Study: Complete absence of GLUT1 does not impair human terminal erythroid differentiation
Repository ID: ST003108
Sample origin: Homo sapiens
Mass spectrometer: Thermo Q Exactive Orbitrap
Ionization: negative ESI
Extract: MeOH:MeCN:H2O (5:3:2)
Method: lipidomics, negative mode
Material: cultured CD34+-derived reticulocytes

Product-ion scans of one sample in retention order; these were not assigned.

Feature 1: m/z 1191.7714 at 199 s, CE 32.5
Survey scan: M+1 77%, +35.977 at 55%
mz,intensity
92.1016,856
205.1589,412
221.1538,999
277.1812,745
389.2330,428
607.4016,422
697.4285,351
751.4387,461
915.6013,554
969.6125,547

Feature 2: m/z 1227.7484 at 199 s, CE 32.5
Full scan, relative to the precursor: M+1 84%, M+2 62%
mz,intensity
89.1031,364
92.0968,603
92.1031,999
162.1617,398
197.7674,356
221.1544,858
350.1753,350
651.9551,341
1113.7657,444
1184.5819,399

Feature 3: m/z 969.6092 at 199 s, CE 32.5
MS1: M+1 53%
mz,intensity
71.0124,376
92.0990,999
95.0123,554
205.1591,251
255.7498,303
364.7585,268
413.4977,262
533.2740,505
751.4460,670
969.6096,482

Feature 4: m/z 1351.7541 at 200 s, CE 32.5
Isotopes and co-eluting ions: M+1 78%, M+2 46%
mz,intensity
100.9322,895
115.9195,959
418.2404,936
483.4416,921
1071.3657,999

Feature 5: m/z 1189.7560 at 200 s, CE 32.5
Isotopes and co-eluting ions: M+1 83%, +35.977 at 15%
mz,intensity
92.1003,999
130.0224,248
221.1553,385
277.1814,366
295.1127,303
354.0872,302
520.0685,256
971.5934,343
1132.6687,363
1189.7571,739

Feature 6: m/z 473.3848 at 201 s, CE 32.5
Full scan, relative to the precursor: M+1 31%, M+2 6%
mz,intensity
92.1026,88
102.9545,42
198.8670,43
219.0875,410
230.7813,43
304.2420,39
312.8507,42
387.2749,299
457.3553,401
473.3853,999

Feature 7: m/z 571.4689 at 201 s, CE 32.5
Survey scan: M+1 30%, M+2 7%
mz,intensity
61.9869,999
74.9921,59
92.1015,216
209.8662,73
363.3015,104
417.2961,80

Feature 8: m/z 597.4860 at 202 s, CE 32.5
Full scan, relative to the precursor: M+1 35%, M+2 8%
mz,intensity
61.9869,999
92.1008,80
100.9292,15
116.9950,17
137.8458,22
161.1737,16
199.1149,36
220.0383,17
356.2903,19
473.1422,19

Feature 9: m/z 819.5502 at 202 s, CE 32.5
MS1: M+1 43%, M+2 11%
mz,intensity
61.9869,999
92.0978,315
92.1040,235
255.2331,304
256.2366,213
280.2343,230
305.2491,359
306.2534,129
580.2862,128
717.0104,137

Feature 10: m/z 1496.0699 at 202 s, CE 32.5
mz,intensity
108.0123,420
202.0452,468
303.2324,999
400.1419,539
524.1060,520
747.5693,538
912.9520,580
1085.8158,657
1199.8508,579
1251.8180,556

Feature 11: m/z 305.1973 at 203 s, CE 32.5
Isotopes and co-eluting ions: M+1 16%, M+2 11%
mz,intensity
59.0123,94
219.0875,999
289.1654,657
305.1973,916

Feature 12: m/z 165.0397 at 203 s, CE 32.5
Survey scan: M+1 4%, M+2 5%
mz,intensity
74.9893,37
79.9557,27
80.9636,20
91.0205,32
92.9997,45
121.0280,83
138.0547,20
149.0085,999
165.0399,183

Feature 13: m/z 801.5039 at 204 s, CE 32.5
mz,intensity
85.9581,383
92.1033,999
112.9503,429
179.8454,439
244.9326,372
279.2346,600
364.4330,430
683.5482,493

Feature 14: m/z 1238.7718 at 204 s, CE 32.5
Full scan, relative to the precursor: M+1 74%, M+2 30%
mz,intensity
92.0969,278
92.1020,999
329.1598,292
587.5353,347
1185.4678,326

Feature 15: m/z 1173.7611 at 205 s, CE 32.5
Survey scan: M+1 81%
mz,intensity
205.1589,73
257.1546,559
277.1810,125
337.6772,62
387.2180,140
435.1234,60
459.2363,61
605.3850,78
995.9503,59
1173.7615,999

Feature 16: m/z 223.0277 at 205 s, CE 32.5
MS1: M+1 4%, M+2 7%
mz,intensity
59.0124,18
74.9893,36
92.0978,29
92.1036,25
92.9999,15
149.0085,22
206.9971,12
223.0279,999

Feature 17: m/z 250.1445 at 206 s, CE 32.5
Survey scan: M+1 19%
mz,intensity
81.0533,65
92.0988,203
187.8026,64
237.7478,64
250.1445,999

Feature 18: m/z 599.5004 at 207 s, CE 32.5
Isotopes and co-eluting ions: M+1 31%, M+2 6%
mz,intensity
61.9869,999
86.7996,17
92.0986,62
99.2237,18
170.0479,20
244.6493,17

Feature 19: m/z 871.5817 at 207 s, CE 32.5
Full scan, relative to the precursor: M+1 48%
mz,intensity
61.9869,795
92.1025,179
255.2322,349
256.2359,200
283.2643,497
284.2676,331
305.2484,999
306.2520,827
333.2794,411
334.2834,247

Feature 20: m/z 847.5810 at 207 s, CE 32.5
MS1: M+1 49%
mz,intensity
60.1386,100
61.9868,999
237.2725,119
509.0436,122

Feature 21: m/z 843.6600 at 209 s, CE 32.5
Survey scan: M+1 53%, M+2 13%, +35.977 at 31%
mz,intensity
59.0125,50
61.9869,100
78.9575,994
92.0983,90
92.1038,82
168.0420,999
169.0210,49
688.2758,50
769.6242,827
803.6666,50

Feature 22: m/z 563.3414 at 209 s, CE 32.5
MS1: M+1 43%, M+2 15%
mz,intensity
51.0104,15
92.1017,28
93.0007,18
182.0258,18
199.1157,35
200.1108,17
359.2278,19
493.2632,999
493.3364,28
534.2581,18

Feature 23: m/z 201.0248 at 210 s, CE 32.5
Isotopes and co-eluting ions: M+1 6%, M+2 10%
mz,intensity
59.0124,999
61.9489,20
125.0959,31
146.0246,22
157.0346,91
159.0138,42
201.0249,167

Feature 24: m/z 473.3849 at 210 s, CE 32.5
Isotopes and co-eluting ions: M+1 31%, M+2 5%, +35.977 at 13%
mz,intensity
92.1013,324
115.0413,77
156.9216,84
219.0864,395
387.2755,457
457.3535,450
473.3849,999

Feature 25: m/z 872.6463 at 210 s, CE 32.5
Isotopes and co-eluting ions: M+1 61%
mz,intensity
61.9869,999
78.9576,231
92.1009,150
168.0424,135
281.2492,77
283.2638,51
307.2639,122
787.1600,52
795.6400,95
798.6466,97

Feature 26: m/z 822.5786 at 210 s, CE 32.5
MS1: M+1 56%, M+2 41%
mz,intensity
61.9868,438
78.9579,239
92.1001,639
101.9379,164
226.9121,192
281.2481,999
283.2642,180
357.3514,184
436.0170,187
531.4829,172

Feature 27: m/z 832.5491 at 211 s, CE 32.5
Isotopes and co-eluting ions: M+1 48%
mz,intensity
78.9576,355
281.2488,999
303.2328,952
305.2476,541
333.2813,371
365.8011,290
643.3868,249
766.7448,315

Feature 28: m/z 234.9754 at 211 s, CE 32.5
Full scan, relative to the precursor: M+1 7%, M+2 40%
mz,intensity
59.0124,999
110.1379,15
131.9715,28
148.9382,32
175.9621,18
176.1801,14
190.9837,13
207.9517,60

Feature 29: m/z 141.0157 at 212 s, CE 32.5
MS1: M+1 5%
mz,intensity
59.0124,999
83.0237,12

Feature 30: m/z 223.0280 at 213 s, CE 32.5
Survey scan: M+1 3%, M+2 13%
mz,intensity
59.0124,62
61.9869,76
74.9182,30
74.9893,41
78.0730,39
92.0992,107
123.1479,36
149.9514,33
203.2020,38
223.0278,999

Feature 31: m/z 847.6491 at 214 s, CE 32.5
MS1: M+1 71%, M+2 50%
mz,intensity
61.9870,102
65.9652,80
78.9575,954
87.0159,84
92.1020,270
124.0786,79
168.0426,871
281.2485,136
797.6567,999

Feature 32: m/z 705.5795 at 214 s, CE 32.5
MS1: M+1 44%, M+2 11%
mz,intensity
57.0502,28
61.9869,999
372.9903,36
456.7354,40
543.2811,38
602.5555,44

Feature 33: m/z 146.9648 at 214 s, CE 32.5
mz,intensity
61.9869,999

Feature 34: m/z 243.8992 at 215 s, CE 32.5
mz,intensity
61.9869,999
115.9190,61
132.9088,28
197.9055,253
243.8996,113

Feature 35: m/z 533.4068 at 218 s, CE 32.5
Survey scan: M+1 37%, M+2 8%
mz,intensity
59.0123,999
67.9020,108
92.0999,225
213.9822,135
219.0867,158
225.7995,114
229.7838,117
438.0060,118
457.3546,148
473.3853,559

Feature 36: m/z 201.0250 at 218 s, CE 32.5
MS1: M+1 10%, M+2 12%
mz,intensity
59.0124,999
61.9869,49
73.9385,19
80.9116,21
92.0983,34
92.1044,37
99.9242,21
157.0346,84
159.0136,30
201.0247,167

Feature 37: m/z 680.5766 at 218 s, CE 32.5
mz,intensity
61.9868,999
115.1232,583
307.1060,634
591.4691,764

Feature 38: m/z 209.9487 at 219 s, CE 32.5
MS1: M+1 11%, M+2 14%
mz,intensity
59.3627,22
61.9869,999
69.2474,32
71.2071,23
80.2136,27
151.8339,28
178.3097,28
188.6030,28
209.9484,366

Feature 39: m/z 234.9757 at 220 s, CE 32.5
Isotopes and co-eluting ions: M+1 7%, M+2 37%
mz,intensity
53.0052,10
59.0124,999
102.9320,18
106.9272,17
130.0675,12
131.9712,21
148.9390,27
175.9615,20
207.9521,76
234.9753,17

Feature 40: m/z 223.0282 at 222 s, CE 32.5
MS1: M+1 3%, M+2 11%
mz,intensity
59.0123,132
61.9869,197
66.0422,33
79.9562,46
206.9946,45
212.1100,44
216.8775,47
223.0279,999

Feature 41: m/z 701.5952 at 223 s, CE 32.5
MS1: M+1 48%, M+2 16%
mz,intensity
59.0124,999
125.1165,130
257.9973,146
387.2760,251
445.8941,182
625.5396,241
641.5728,572

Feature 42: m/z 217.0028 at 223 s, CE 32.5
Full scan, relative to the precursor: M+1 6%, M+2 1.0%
mz,intensity
52.9486,15
59.0124,999
61.9869,531
70.0792,17
170.8864,277
174.9917,419
196.1693,20
217.0024,200

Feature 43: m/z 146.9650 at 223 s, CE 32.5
mz,intensity
61.9869,999

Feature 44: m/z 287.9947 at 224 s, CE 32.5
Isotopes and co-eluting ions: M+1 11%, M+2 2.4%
mz,intensity
59.0124,999
59.9278,39
203.9722,116
227.9724,50

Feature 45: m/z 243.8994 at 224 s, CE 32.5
mz,intensity
51.9747,16
61.9869,999
75.9430,15
76.0148,15
79.0769,13
100.9319,26
115.9195,58
151.9123,42
197.9057,331
243.8990,131

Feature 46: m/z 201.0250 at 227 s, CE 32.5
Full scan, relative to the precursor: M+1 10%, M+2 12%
mz,intensity
59.0124,999
61.9868,89
99.9244,49
105.0547,25
157.0348,98
159.0140,60
201.0253,135

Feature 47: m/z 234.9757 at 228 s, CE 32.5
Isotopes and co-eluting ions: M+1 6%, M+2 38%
mz,intensity
59.0124,999
64.9078,14
90.9322,17
131.9709,29
148.9377,35
175.9600,20
207.9512,73

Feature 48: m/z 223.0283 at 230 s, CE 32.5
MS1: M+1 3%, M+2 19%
mz,intensity
59.0123,199
61.9869,124
70.9446,78
89.9830,40
223.0279,999

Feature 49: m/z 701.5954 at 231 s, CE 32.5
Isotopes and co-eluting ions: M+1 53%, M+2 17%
mz,intensity
59.0124,999
60.9165,130
62.0893,127
71.9099,126
73.9126,140
257.2757,154
387.2755,389
620.1962,170
625.5366,228
641.5753,835

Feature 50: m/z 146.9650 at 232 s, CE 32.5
mz,intensity
61.9869,999

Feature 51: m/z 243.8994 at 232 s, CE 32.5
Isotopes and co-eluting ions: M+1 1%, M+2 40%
mz,intensity
61.9869,999
92.1011,22
115.9195,67
132.0151,20
151.9127,26
197.9057,328
243.8987,123

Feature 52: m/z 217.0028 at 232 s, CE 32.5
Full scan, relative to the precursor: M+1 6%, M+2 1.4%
mz,intensity
59.0124,999
61.9869,587
92.1009,25
132.9804,33
170.8865,290
174.9915,416
217.0028,200

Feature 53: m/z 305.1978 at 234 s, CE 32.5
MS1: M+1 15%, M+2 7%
mz,intensity
59.0123,289
141.0157,151
189.8449,95
219.0873,841
255.7252,89
289.1674,591
305.1969,999

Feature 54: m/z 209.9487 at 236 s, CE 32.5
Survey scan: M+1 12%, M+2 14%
mz,intensity
61.9869,999
209.9483,458

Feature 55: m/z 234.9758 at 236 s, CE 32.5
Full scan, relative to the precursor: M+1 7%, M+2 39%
mz,intensity
51.0726,16
59.0124,999
106.9272,37
131.9716,25
148.9377,33
207.9524,87

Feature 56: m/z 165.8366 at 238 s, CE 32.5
mz,intensity
56.8959,22
85.0503,23
121.0025,22
150.0126,26
165.8363,999

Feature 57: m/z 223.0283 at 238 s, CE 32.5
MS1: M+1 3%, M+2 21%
mz,intensity
55.0538,37
59.0123,145
61.9868,167
69.9031,43
69.9841,46
70.9447,76
81.8817,42
141.0157,83
223.0277,999

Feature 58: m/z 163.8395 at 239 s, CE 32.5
mz,intensity
57.0116,21
73.0703,22
92.0982,25
134.8736,22
163.8392,999

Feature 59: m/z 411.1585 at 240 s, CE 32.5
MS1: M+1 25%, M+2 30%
mz,intensity
56.1421,736
63.3733,784
94.1908,999
100.9568,921
108.8248,769
111.2024,804
155.6480,787
183.7467,805
206.9212,900
237.1436,776

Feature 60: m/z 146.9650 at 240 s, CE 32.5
mz,intensity
61.9869,999
